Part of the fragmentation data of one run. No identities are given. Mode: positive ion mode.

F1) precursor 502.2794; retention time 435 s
strong (>30%): 415.248 433.256 451.269
medium (5-30%): 126.025 131.092 176.990 179.085 224.133 237.190 261.113 265.105 273.108 278.180 287.148 288.024 288.142 301.157 313.139 318.948 319.225 322.915 327.284 340.876 369.862 371.211 375.201 397.242 399.258 401.076 434.264 452.271 453.251 469.276 484.134

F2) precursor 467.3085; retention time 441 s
strong (>30%): 317.244 467.309
medium (5-30%): 318.247
weak (<5%): 81.076 98.990 121.103 149.092 152.083 157.112 173.064 181.087 184.086 191.090 194.133 221.222 222.061 232.106 237.100 246.980 248.173 268.090 286.073 294.310 295.316 309.319 321.161 406.290 423.226 429.153 431.234

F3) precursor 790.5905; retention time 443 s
strong (>30%): 467.311
medium (5-30%): 306.273 346.266 466.297 468.308
weak (<5%): 129.090 204.079 233.118 259.156 384.268 397.156 439.215 464.278 465.234 467.223 500.271 588.689 603.305

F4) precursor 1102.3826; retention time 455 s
strong (>30%): 644.006
medium (5-30%): 481.357 645.026
weak (<5%): 643.891 789.441 891.612

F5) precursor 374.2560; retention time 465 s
strong (>30%): 131.003 149.015 263.236 337.204
medium (5-30%): 95.090 105.075 107.090 109.105 123.121 133.104 135.120 137.135 147.119 149.131 161.135 167.025 175.151 197.122 223.050 245.227 264.241 319.194 337.271 338.206 338.274 355.214
weak (<5%): 81.076 93.076 111.083 163.147 189.167 193.162 206.127 243.144 320.193 339.210

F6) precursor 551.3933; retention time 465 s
strong (>30%): 243.145 337.204 374.257 374.759
medium (5-30%): 112.033 131.003 149.013 167.026 197.121 206.126 263.235 264.236 319.193 337.270 338.205 355.214 375.260 375.762 393.227 394.229
weak (<5%): 95.091 109.104 123.122 223.051 244.144 245.140

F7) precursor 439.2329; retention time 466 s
strong (>30%): 337.205
medium (5-30%): 319.197 338.210 355.215
weak (<5%): 271.042 320.202 339.221

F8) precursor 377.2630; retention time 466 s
strong (>30%): 131.003 149.016 167.023 319.194 337.203 338.208 377.260
medium (5-30%): 80.064 81.076 91.058 93.075 95.090 97.975 98.981 100.997 103.031 107.088 110.980 119.070 119.097 120.091 123.122 153.007 171.019 177.132 182.051 197.192 223.050 257.101 320.198 323.187 339.228 341.136 341.198 355.215 356.217

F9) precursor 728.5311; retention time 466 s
strong (>30%): 374.256 377.264
medium (5-30%): 374.758 375.260 378.268

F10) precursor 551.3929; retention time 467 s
strong (>30%): 243.143 374.255 374.759
medium (5-30%): 95.091 131.006 149.014 167.024 197.119 206.125 263.237 337.202 375.259 393.230
weak (<5%): 107.090 319.189 338.200 355.216 376.257 394.234

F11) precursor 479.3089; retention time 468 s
strong (>30%): 187.037 479.309
medium (5-30%): 111.118 123.056 279.248 311.142 316.232 319.239 327.195 337.206 339.264 395.251
weak (<5%): 121.064

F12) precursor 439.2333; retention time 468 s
strong (>30%): 337.201
medium (5-30%): 121.104 319.193 320.195 338.204 355.215
weak (<5%): 221.073

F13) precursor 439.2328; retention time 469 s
strong (>30%): 319.193 337.203
medium (5-30%): 320.194 321.210 338.204 339.205 355.207
weak (<5%): 84.044 92.070 109.103 159.000 163.151 175.151 190.170 196.056 227.124 229.196 280.819 294.167 333.149

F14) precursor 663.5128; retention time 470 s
strong (>30%): 377.264
medium (5-30%): 309.237 378.268
weak (<5%): 379.272

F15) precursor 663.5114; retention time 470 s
strong (>30%): 377.265
medium (5-30%): 309.240 378.266
weak (<5%): 310.243

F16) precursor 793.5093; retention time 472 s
strong (>30%): 337.202 393.230 439.239
medium (5-30%): 319.195 320.192 338.205 339.210 355.212 377.264 394.235 437.192 440.239
weak (<5%): 191.125 378.263 395.233

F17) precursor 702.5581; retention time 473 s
strong (>30%): 348.286 377.267
medium (5-30%): 347.194 349.287 375.242 378.272
weak (<5%): 137.063 144.110 181.106 335.152 346.264 347.300 371.230

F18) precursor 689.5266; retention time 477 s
strong (>30%): 335.165 335.187 335.253 377.266 378.268
medium (5-30%): 115.080 181.023 181.089 184.070 189.005 229.032 253.102 255.091 269.091 281.080 288.237 317.180 318.180 323.194 330.159 333.153 333.231 334.157 336.160 336.255 339.145 339.288 379.270 489.292
weak (<5%): 154.065 155.115 299.147 307.157 336.192 347.199 686.459

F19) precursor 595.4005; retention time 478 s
strong (>30%): 317.176 335.189
medium (5-30%): 209.084 237.114 318.179 336.191 337.196 337.245
weak (<5%): 122.070 123.114 126.032 206.140 239.114 336.134 338.265 346.761 439.297 462.268

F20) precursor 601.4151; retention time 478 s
strong (>30%): 323.194
medium (5-30%): 117.093 121.105 145.082 145.102 161.116 184.891 221.005 253.072 265.038 321.242 323.066 324.200 325.195 331.225 339.167 460.262 486.266
weak (<5%): 131.085 147.118 266.047 336.188

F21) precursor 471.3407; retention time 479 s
strong (>30%): 321.273 471.338
medium (5-30%): 125.061 149.055 172.050 179.148 181.085 193.079 195.143 203.057 205.048 213.088 216.048 238.111 321.321 322.278 366.833 374.119

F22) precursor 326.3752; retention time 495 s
strong (>30%): 186.223 326.376
medium (5-30%): 184.207 187.226
weak (<5%): 185.205

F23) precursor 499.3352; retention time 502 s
strong (>30%): 499.337
medium (5-30%): 93.077
weak (<5%): 95.089 109.101 121.108 146.102 153.058 181.094 211.084 225.117 253.112 319.188 339.221 497.325 497.375

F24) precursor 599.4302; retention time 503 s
strong (>30%): 337.205
medium (5-30%): 319.192 320.198 338.206 355.214
weak (<5%): 360.226

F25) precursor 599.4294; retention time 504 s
strong (>30%): 337.204
medium (5-30%): 319.193 338.206 355.212 356.219
weak (<5%): 206.068 320.194

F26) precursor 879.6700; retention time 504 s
strong (>30%): 337.203
medium (5-30%): 319.193 338.205 355.211 599.441
weak (<5%): 191.131 205.140 320.209

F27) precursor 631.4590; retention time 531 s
strong (>30%): 327.227
medium (5-30%): 111.076 147.107 164.084 209.093 231.100 247.216 271.105 325.212 328.229 329.228 348.163 351.222 487.296 490.278 509.239 522.799 629.380
weak (<5%): 180.105 197.076 205.105 219.099 276.166 292.223 307.229 323.186

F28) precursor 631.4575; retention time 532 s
strong (>30%): 327.224
medium (5-30%): 123.084 138.065 197.082 197.132 199.097 223.099 226.961 239.125 281.107 328.226 331.168 461.785 475.789 629.358 629.478 631.463
weak (<5%): 140.077 175.134 179.021 237.105 283.136 327.151 327.922 365.236 395.256 462.340

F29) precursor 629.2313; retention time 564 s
strong (>30%): 331.102 343.101
medium (5-30%): 332.102 344.103
weak (<5%): 240.919 252.060 300.864 309.288 310.123 313.090 321.117 334.121 347.290 369.189 380.231 403.228 450.819 466.843

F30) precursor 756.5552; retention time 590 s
strong (>30%): 756.556
medium (5-30%): 85.072 89.065 101.102 102.106 103.081 133.088 135.005 143.108 145.129 148.005 172.113 177.114 184.075 186.127 187.121 209.077 213.113 230.149 231.055 237.162 271.152 315.213 329.188 345.183 357.229 371.248 385.243 445.270
weak (<5%): 86.101 158.966 177.088 327.226 359.201 367.880 440.852

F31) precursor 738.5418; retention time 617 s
strong (>30%): 738.544
medium (5-30%): 103.076 113.054 122.059 124.053 133.085 136.012 138.067 187.111 191.133 213.106 215.147 226.956 237.153 252.167 263.159 270.981 327.203 329.189 339.209 383.167 406.958 409.212 420.879 430.901 463.190 464.909 475.312 491.323 502.316 511.329 534.834 580.714 602.833 604.874 667.512

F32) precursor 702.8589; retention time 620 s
strong (>30%): 226.951
medium (5-30%): 90.981 158.965 176.076 233.172 253.139 287.200 362.923 389.254 495.319 633.457
weak (<5%): 101.064 123.043 175.133 193.091 200.951 226.904 240.972 285.202 317.025 319.032 345.228 349.190 397.233 419.141 430.829 430.915 443.309 446.341 467.309 474.782 497.288 546.727 583.423 637.466 679.477

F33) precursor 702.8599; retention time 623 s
strong (>30%): 226.953
medium (5-30%): 87.048 90.981 99.083 104.963 158.965 160.970 175.125 226.988 227.090 233.121 237.109 238.950 248.926 270.980 287.163 361.228 362.922 403.842 430.908 473.943 588.606
weak (<5%): 132.992 216.919

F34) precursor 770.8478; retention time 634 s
strong (>30%): 226.951
medium (5-30%): 133.089 149.020 158.966 176.076 181.084 207.129 227.131 239.084 245.142 258.158 270.976 285.127 293.137 295.114 362.923 373.142 373.240 376.990 400.276 429.330 430.917 434.255 469.305 498.236 498.890 507.322 581.858 635.369 652.794 659.286 707.805

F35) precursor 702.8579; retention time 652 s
strong (>30%): 226.953
medium (5-30%): 158.967 255.156 294.939 296.993 362.921
weak (<5%): 115.081 430.920 501.311 637.482

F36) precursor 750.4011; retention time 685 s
strong (>30%): 709.383 710.386 711.383
medium (5-30%): 226.953 230.927 270.978 369.184 712.375
weak (<5%): 77.972 122.068 158.973 162.053 163.000 163.071 192.075 207.099 211.075 215.154 219.033 235.063 249.178 269.993 279.987 281.141 298.040 312.922 323.138 407.991 477.259 496.908 625.406 692.812 693.356 709.281 712.310 713.372

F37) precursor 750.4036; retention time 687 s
strong (>30%): 709.381 710.379 711.376
medium (5-30%): 177.088 226.953 341.017 712.379 747.603
weak (<5%): 123.044 211.096 222.131 239.153 253.160 270.982 281.142 311.011 325.162 331.148 335.196 339.080 339.184 342.003 363.169 377.191 391.208 411.203 427.152 427.262 435.172

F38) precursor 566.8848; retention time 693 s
strong (>30%): 90.983 158.967 226.954
medium (5-30%): 89.066 195.101 227.956 228.954 254.283 295.091 312.320 367.212 453.262
weak (<5%): 91.023 123.088 134.022 163.036 181.019 197.072 231.086 269.258 293.130 293.182 297.128 307.119 407.171 435.197 499.260 524.364

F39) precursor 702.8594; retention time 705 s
strong (>30%): 226.950
medium (5-30%): 90.983 158.965 270.973 284.992 311.152 334.068 345.159 362.923 430.913
weak (<5%): 137.069 184.887 193.067 195.101 240.915 253.093 266.140 267.115 270.158 296.901 296.981 311.003 319.301 342.031 364.067 367.207 373.109 401.383 588.378 699.592

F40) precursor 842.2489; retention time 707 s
strong (>30%): 226.951 430.916
medium (5-30%): 144.036 157.123 158.966 221.143 227.958 285.062 309.000 362.928 389.321 403.148 427.211 435.309 441.201 478.996 498.895 530.019 566.890 634.867 702.854

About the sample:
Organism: Mus musculus
Acquired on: maXis 4G
Preparation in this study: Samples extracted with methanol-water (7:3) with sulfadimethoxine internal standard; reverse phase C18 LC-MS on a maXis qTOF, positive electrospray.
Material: feces
Treatment: vehicle
Extract: methanol-water (7:3)
Time: time point 2
Data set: Bile acids gavage experiment
Accession: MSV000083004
